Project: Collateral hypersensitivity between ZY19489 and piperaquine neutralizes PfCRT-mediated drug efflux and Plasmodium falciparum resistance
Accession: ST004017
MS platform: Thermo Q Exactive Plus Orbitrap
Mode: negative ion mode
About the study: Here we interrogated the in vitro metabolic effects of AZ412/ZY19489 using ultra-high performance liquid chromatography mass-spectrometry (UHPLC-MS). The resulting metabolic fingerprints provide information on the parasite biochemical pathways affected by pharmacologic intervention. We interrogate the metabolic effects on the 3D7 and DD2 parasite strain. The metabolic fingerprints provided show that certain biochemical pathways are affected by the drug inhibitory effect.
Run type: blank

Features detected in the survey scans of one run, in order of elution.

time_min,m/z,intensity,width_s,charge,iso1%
14.01,703.352,1.0e5,8,-,-
14.01,359.911,9.4e4,7,-,-
14.01,360.912,8.8e4,8,-,-
14.01,709.840,8.3e4,12,-,-
14.01,275.883,4.4e4,12,-,-
14.02,625.859,1.6e5,14,-,-
14.02,254.104,7.6e4,7,-,-
14.02,915.862,6.3e4,6,2,63
14.03,827.377,3.5e5,6,1,16
14.03,966.796,2.3e5,5,-,-
14.03,174.940,2.2e5,3,-,-
14.03,724.833,2.2e5,22,-,-
14.03,174.974,1.9e5,3,-,-
14.03,553.341,1.5e5,8,-,-
14.03,755.762,1.4e5,10,-,-
14.03,943.391,7.5e4,4,-,-
14.03,978.776,6.8e4,6,-,-
14.03,383.908,6.4e4,10,-,-
14.03,175.210,6.1e4,5,-,-
14.03,897.788,5.8e4,7,-,-
14.03,706.844,5.7e4,12,-,-
14.03,653.303,5.4e4,7,-,-
14.03,855.961,5.4e4,6,-,-
14.03,832.003,5.4e4,7,-,-
14.03,549.855,5.1e4,8,-,-
14.03,817.288,5.0e4,7,-,-
14.03,174.705,4.7e4,3,-,-
14.04,174.933,3.5e5,6,-,-
14.04,174.981,3.2e5,6,-,-
14.04,450.883,3.2e5,7,-,-
14.04,710.836,3.1e5,11,-,-
14.04,145.087,2.8e5,2,-,-
14.04,802.812,1.9e5,5,-,-
14.04,174.941,1.7e5,9,-,-
14.04,801.824,1.4e5,11,-,-
14.04,158.951,1.4e5,10,-,-
14.04,362.900,1.1e5,4,-,-
14.04,186.936,1.0e5,3,-,-
14.04,791.335,8.3e4,6,2,108
14.04,927.338,7.7e4,6,-,-
14.04,879.317,7.3e4,6,2,147
14.04,743.388,6.5e4,6,-,-
14.04,839.356,6.3e4,7,-,-
14.04,794.826,6.1e4,8,-,-
14.04,855.409,5.8e4,6,-,-
14.04,718.822,5.3e4,8,-,-
14.04,751.374,5.1e4,5,-,-
14.04,541.861,5.0e4,7,2,56
14.04,278.931,4.8e4,9,-,-
14.05,174.934,3.6e5,3,-,-
14.05,714.830,3.5e5,5,1,10
14.05,915.360,3.0e5,7,-,-
14.05,533.875,2.8e5,8,-,-
14.05,579.797,2.2e5,17,-,-
14.05,902.773,2.2e5,6,-,-
14.05,174.894,2.1e5,6,-,-
14.05,213.973,1.7e5,10,-,-
14.05,542.857,1.6e5,7,-,-
14.05,951.904,1.5e5,6,-,-
14.05,890.794,1.2e5,4,-,-
14.05,465.360,1.1e5,10,-,-
14.05,889.806,1.0e5,11,-,-
14.05,462.862,9.7e4,7,-,-
14.05,633.842,9.3e4,7,-,-
14.05,615.871,9.0e4,6,-,-
14.05,641.324,8.2e4,5,-,-
14.05,618.861,7.4e4,10,-,-
14.05,637.838,6.5e4,4,-,-
14.05,729.306,6.5e4,7,-,-
14.05,630.840,6.3e4,4,-,-
14.05,679.997,6.3e4,5,-,-
14.05,715.331,6.1e4,5,2,59
14.05,615.370,6.0e4,6,-,-
14.05,131.725,4.6e4,9,-,-
14.05,144.075,4.5e4,8,-,-
14.05,377.377,4.4e4,6,-,-
14.06,565.320,6.6e4,7,-,-
14.06,535.875,5.2e4,9,-,-
14.06,545.859,5.2e4,14,-,-
14.06,967.300,4.5e4,4,-,-
14.06,446.889,6.4e4,7,-,-
14.06,350.871,5.8e4,3,-,-
14.06,627.349,5.4e4,6,-,-
14.07,174.973,2.5e5,3,-,-
14.07,350.970,8.2e4,6,-,-
14.07,638.826,5.9e4,6,-,-
14.08,477.339,7.4e4,7,-,-
14.08,174.976,7.2e4,8,-,-
14.09,264.953,2.5e5,7,-,-
14.09,189.077,1.6e5,8,-,-
14.09,174.894,1.3e5,5,-,-
14.09,389.356,5.6e4,7,-,-
14.09,175.289,5.3e4,4,-,-
14.10,174.982,1.5e5,9,-,-
14.10,174.967,8.7e4,9,-,-
14.10,401.838,4.6e4,26,-,-
14.11,166.015,1.2e5,6,-,-
14.11,272.938,4.4e4,5,-,-
14.13,141.017,3.7e5,6,-,-
14.14,132.995,5.2e4,9,-,-
14.15,174.981,1.5e5,20,-,-
14.16,299.235,6.9e4,12,-,-
14.17,214.969,2.8e5,17,-,-
14.17,215.185,1.6e5,16,-,-
14.17,136.077,1.6e5,15,-,-
14.20,201.077,3.8e5,7,-,-
14.20,381.073,6.0e4,7,-,-
14.20,556.854,4.3e4,29,-,-
14.21,157.124,2.8e5,85,-,-
14.24,191.020,1.2e5,10,-,-
14.24,177.040,7.0e4,9,-,-
14.25,159.067,1.8e5,19,-,-
14.26,274.921,6.4e4,8,-,-
14.27,196.924,7.8e4,6,-,-
14.28,448.889,2.0e5,6,-,-
14.28,156.945,8.9e4,5,-,-
14.28,198.992,5.9e4,5,-,-
14.28,350.913,5.7e4,6,-,-
14.30,202.109,6.9e4,14,-,-
14.31,174.114,5.3e4,23,-,-
14.33,199.062,5.5e4,10,-,-
14.36,302.234,4.5e4,14,-,-
14.36,129.092,4.3e4,11,-,-
14.37,219.088,8.1e4,22,-,-
14.37,205.072,5.2e4,7,-,-
14.38,112.041,6.3e4,8,-,-
14.40,279.107,1.9e5,10,1,8
14.41,278.111,8.6e4,10,-,-
14.41,153.056,5.9e4,9,-,-
14.42,160.936,1.1e5,61,-,-
14.42,174.933,9.0e4,13,-,-
14.42,156.067,8.4e4,8,-,-
14.42,219.088,8.3e4,3,-,-
14.43,203.057,1.3e5,11,-,-
14.43,200.130,1.1e5,14,1,12
14.43,174.961,1.1e5,15,-,-
14.43,174.982,6.6e4,5,-,-
14.43,237.096,4.4e4,7,-,-
14.44,185.082,1.0e5,19,-,-
14.45,165.039,4.9e4,4,-,-
14.46,256.960,1.7e5,62,-,-
14.46,219.088,9.4e4,8,-,-
14.47,260.151,1.3e5,35,-,-
14.48,246.135,6.1e4,69,-,-
14.48,380.890,5.5e4,37,-,-
14.49,211.098,1.2e5,7,1,12
14.49,174.940,6.6e4,4,-,-
14.49,199.098,4.5e4,24,-,-
14.50,277.091,5.4e4,8,-,-
14.50,217.089,4.9e4,8,-,-
14.51,165.039,5.5e4,11,-,-
14.51,268.193,5.0e4,32,-,-
14.52,161.082,3.1e5,8,1,8
14.55,281.123,7.4e4,7,-,-
14.58,261.096,8.9e4,4,-,-
14.59,259.098,1.4e5,9,-,-
14.60,189.094,3.0e5,8,1,8
14.60,233.104,2.4e5,2,-,-
14.60,251.112,1.6e5,8,-,-
14.60,258.102,1.0e5,8,-,-
14.60,188.098,7.8e4,9,-,-
14.60,260.100,4.6e4,21,-,-
14.61,250.116,8.1e4,8,-,-
14.61,232.105,5.2e4,8,-,-
14.63,199.062,9.7e4,8,-,-
14.63,215.177,6.7e4,12,-,-
14.63,174.974,5.8e4,3,-,-
14.64,174.940,4.5e4,7,-,-
14.67,174.962,6.7e4,8,-,-
14.68,261.096,7.8e4,21,-,-
14.69,196.977,1.1e5,5,-,-
14.70,158.083,1.0e5,16,-,-
14.71,415.355,2.7e5,12,1,27
14.72,391.311,6.6e4,9,1,27
14.73,272.115,1.4e5,7,1,15
14.73,228.125,1.1e5,9,-,-
14.76,211.098,1.8e5,8,1,13
14.76,157.051,1.0e5,7,-,-
14.76,401.340,1.0e5,42,-,-
14.79,182.989,1.7e5,23,-,-
14.79,169.049,7.2e4,71,-,-
14.80,233.104,2.9e5,39,1,12
14.80,165.039,8.2e4,29,-,-
14.80,216.054,4.5e4,28,-,-
14.82,217.004,3.6e5,83,-,-
14.82,232.120,1.0e5,87,-,-
14.82,233.159,6.8e4,19,-,-
14.83,202.039,7.3e4,40,-,-
14.84,292.177,6.7e4,18,-,-
14.84,174.961,6.0e4,5,-,-
14.84,147.047,5.4e4,45,-,-
14.84,313.130,5.2e4,8,-,-
14.85,205.072,9.0e4,7,-,-
14.86,198.078,3.9e5,6,1,10
14.86,268.133,5.7e4,15,-,-
14.87,163.062,7.2e4,6,-,-
14.88,333.112,2.3e5,6,1,17
14.88,481.085,1.0e5,6,1,19
14.88,175.021,5.4e4,5,-,-
14.89,495.082,7.9e4,7,-,-
14.89,323.132,5.9e4,6,-,-
14.89,344.136,5.8e4,7,-,-
14.89,193.034,5.8e4,27,-,-
14.89,189.020,4.8e4,27,-,-
14.89,123.626,4.7e4,6,-,-
14.90,208.135,3.7e5,10,1,12
14.90,172.098,3.0e5,40,1,9
14.90,355.261,2.3e5,10,1,21
14.90,191.093,1.9e5,4,-,-
14.90,385.188,6.6e4,7,-,-
14.90,197.023,4.4e4,37,-,-
14.93,270.135,5.9e4,14,-,-
14.93,133.032,5.1e4,48,-,-
14.94,174.961,5.2e4,8,-,-
14.96,130.018,4.4e4,51,-,-
14.97,244.156,1.2e5,17,-,-
14.97,219.031,6.4e4,34,-,-
14.98,217.035,2.4e5,34,-,-
14.98,260.046,7.5e4,34,-,-
14.98,174.025,6.4e4,30,-,-
14.99,187.062,7.3e4,12,-,-
15.00,263.035,2.5e5,34,-,-
15.00,261.042,2.3e5,34,-,-
15.00,304.177,8.9e4,22,-,-
15.00,306.046,8.7e4,30,-,-
15.00,305.050,5.5e4,32,-,-
15.00,232.047,4.4e4,49,-,-
15.01,219.028,4.0e5,34,1,13
15.01,195.027,1.7e5,50,-,-
15.01,194.031,1.6e5,50,-,-
15.01,203.035,9.1e4,38,-,-
15.01,151.023,9.0e4,43,-,-
15.01,239.034,8.6e4,34,-,-
15.01,131.014,6.9e4,51,-,-
15.01,178.019,6.5e4,28,-,-
15.02,175.021,7.3e4,14,-,-
15.02,174.961,5.6e4,15,-,-
15.04,169.087,1.5e5,21,1,10
15.04,385.188,8.4e4,6,1,19
15.04,344.136,6.9e4,7,-,-
15.05,333.112,2.7e5,7,1,16
15.05,481.085,1.0e5,7,1,18
15.05,163.062,9.1e4,7,-,-
15.05,323.132,7.5e4,7,-,-
15.05,216.039,6.7e4,32,-,-
15.05,217.051,6.2e4,29,-,-
15.05,123.626,6.1e4,7,-,-
15.06,238.038,1.0e5,37,-,-
15.06,150.024,9.9e4,28,-,-
15.06,495.082,8.3e4,8,1,18
15.06,237.042,5.2e4,29,-,-
15.07,262.039,3.6e5,33,-,-
15.07,307.042,4.5e4,32,-,-
15.08,129.056,1.6e5,39,-,-
15.08,284.115,6.6e4,5,-,-
15.09,230.140,7.7e4,9,-,-
15.13,293.120,6.0e4,7,-,-
15.13,265.135,5.4e4,8,-,-
15.14,333.193,7.0e4,10,-,-
15.14,255.091,5.3e4,6,-,-
15.14,292.123,4.6e4,8,-,-
15.15,357.050,1.2e5,7,-,-
15.15,392.267,7.6e4,8,-,-
15.15,239.091,4.9e4,10,-,-
15.16,246.121,3.0e5,9,1,10
15.16,317.121,2.2e5,7,-,-
15.16,316.124,2.2e5,7,-,-
15.16,326.203,1.8e5,5,-,-
15.16,271.121,1.7e5,7,-,-
15.16,315.128,8.6e4,6,-,-
15.16,245.121,7.8e4,10,-,-
15.16,263.135,7.4e4,8,-,-
15.16,341.195,6.5e4,5,-,-
15.16,315.182,4.6e4,5,-,-
15.16,229.106,4.3e4,8,-,-
15.17,388.272,3.2e5,9,1,21
15.17,241.106,3.1e5,7,-,-
15.17,287.129,1.3e5,8,-,-
15.17,286.133,9.7e4,7,-,-
15.17,224.130,9.4e4,27,-,-
15.17,358.225,9.4e4,12,-,-
15.17,217.126,8.4e4,8,-,-
15.17,221.121,7.3e4,7,-,-
15.17,185.099,6.4e4,9,-,-
15.17,260.100,5.4e4,9,-,-
15.18,139.077,5.0e4,22,-,-
15.18,158.817,4.6e4,9,-,-
15.19,159.116,7.0e4,9,-,-
15.19,167.072,5.8e4,13,-,-
15.19,386.256,4.4e4,12,-,-
15.20,263.112,1.1e5,11,-,-
15.20,261.096,1.1e5,8,-,-
15.20,186.078,8.2e4,13,-,-
15.20,262.116,4.7e4,12,-,-
15.21,219.088,1.0e5,57,-,-
15.23,242.140,1.1e5,34,-,-
15.23,214.145,9.5e4,31,-,-
15.23,331.261,4.4e4,11,-,-
15.24,345.277,2.1e5,8,1,25
15.25,143.108,2.9e5,9,1,9
15.25,357.166,1.7e5,6,1,21
15.25,264.138,1.2e5,24,-,-
15.25,258.135,1.1e5,28,-,-
15.25,242.213,6.5e4,16,-,-
15.25,169.062,6.5e4,8,-,-
15.25,293.123,4.6e4,6,-,-
15.26,284.224,8.5e4,11,-,-
15.26,203.093,6.8e4,17,-,-
15.26,163.061,6.5e4,6,-,-
15.26,275.151,6.0e4,81,-,-
15.26,453.214,6.0e4,6,-,-
15.26,316.214,4.9e4,32,-,-
15.26,411.146,4.9e4,8,-,-
15.26,410.150,4.4e4,6,-,-
15.27,170.119,4.0e5,57,-,-
15.27,385.188,3.2e5,6,1,20
15.27,323.132,2.9e5,6,1,16
15.27,344.136,2.0e5,6,1,17
15.27,198.114,1.9e5,35,-,-
15.27,455.230,1.5e5,6,1,26
15.27,231.088,1.4e5,6,-,-
15.27,480.089,1.1e5,6,-,-
15.27,793.224,7.0e4,6,-,-
15.27,123.016,5.7e4,6,-,-
15.27,401.183,5.7e4,6,-,-
15.27,387.167,5.3e4,6,-,-
15.27,179.484,4.7e4,6,-,-
15.28,123.626,2.9e5,6,-,-
15.28,495.082,1.4e5,9,-,-
15.28,439.160,1.3e5,6,1,18
15.28,360.131,1.3e5,6,1,18
15.28,603.263,1.1e5,4,1,26
15.28,322.135,7.4e4,7,-,-
15.28,212.093,4.4e4,18,-,-
15.28,387.131,4.3e4,5,-,-
15.29,174.989,5.8e4,5,-,-
15.29,180.103,4.8e4,36,-,-
15.30,337.148,8.0e4,6,-,-
15.30,299.142,6.7e4,7,1,34
15.30,367.138,5.8e4,7,-,-
15.30,171.013,5.2e4,10,-,-
15.30,297.143,4.4e4,6,-,-
15.31,191.093,1.8e5,14,-,-
15.31,179.015,8.7e4,51,-,-
15.31,165.039,6.9e4,9,-,-
15.31,166.088,4.8e4,11,-,-
15.31,197.082,4.7e4,18,-,-
15.32,259.098,1.9e5,6,-,-
15.32,227.091,1.1e5,9,-,-
15.32,305.198,1.0e5,7,-,-
15.32,233.101,9.8e4,5,-,-
15.32,188.098,6.6e4,8,-,-
15.32,313.184,5.9e4,6,-,-
15.33,442.210,2.0e5,5,1,25
15.33,215.093,8.9e4,7,-,-
15.33,232.105,8.0e4,9,-,-
15.33,235.097,6.7e4,5,-,-
15.33,471.225,5.5e4,5,-,-
15.33,174.961,5.5e4,10,-,-
15.34,189.094,2.6e5,8,-,-
15.34,258.102,1.3e5,7,-,-
15.34,374.256,8.3e4,8,1,28
15.35,186.114,2.3e5,15,1,11
15.35,250.116,2.2e5,10,-,-
15.35,291.182,6.0e4,6,-,-
15.35,250.092,4.8e4,7,-,-
15.36,279.107,2.0e5,7,-,-
15.36,226.070,6.4e4,7,-,-
15.36,258.208,5.4e4,12,-,-
15.36,116.072,4.7e4,8,-,-
15.36,157.051,4.4e4,11,-,-
15.37,278.111,9.2e4,8,-,-
15.37,243.172,8.4e4,21,-,-
15.37,165.039,7.1e4,2,-,-
15.37,261.135,4.9e4,8,-,-
15.38,290.198,7.3e4,14,-,-
15.39,272.224,4.5e4,13,-,-
15.40,204.125,8.4e4,20,-,-
15.40,394.886,6.8e4,12,-,-
15.41,289.167,1.8e5,57,-,-
15.41,188.093,1.7e5,7,-,-
15.41,151.020,1.4e5,52,-,-
15.41,214.969,1.2e5,12,-,-
15.41,302.162,7.8e4,41,-,-
15.42,168.103,2.1e5,9,1,11
15.42,155.002,1.2e5,72,-,-
15.42,278.942,5.3e4,21,-,-
15.43,233.104,2.3e5,15,-,-
15.45,189.077,1.6e5,7,-,-
15.45,399.324,1.2e5,9,1,27
15.45,276.107,1.0e5,6,-,-
15.45,152.020,8.2e4,21,-,-
15.46,227.130,1.1e5,7,-,-
15.46,281.123,1.0e5,6,-,-
15.47,280.126,5.0e4,6,-,-
15.47,468.225,4.8e4,7,-,-
15.48,153.016,1.3e5,18,-,-
15.48,142.088,1.0e5,8,-,-
15.48,357.146,4.9e4,9,-,-
15.49,159.067,2.4e5,4,-,-
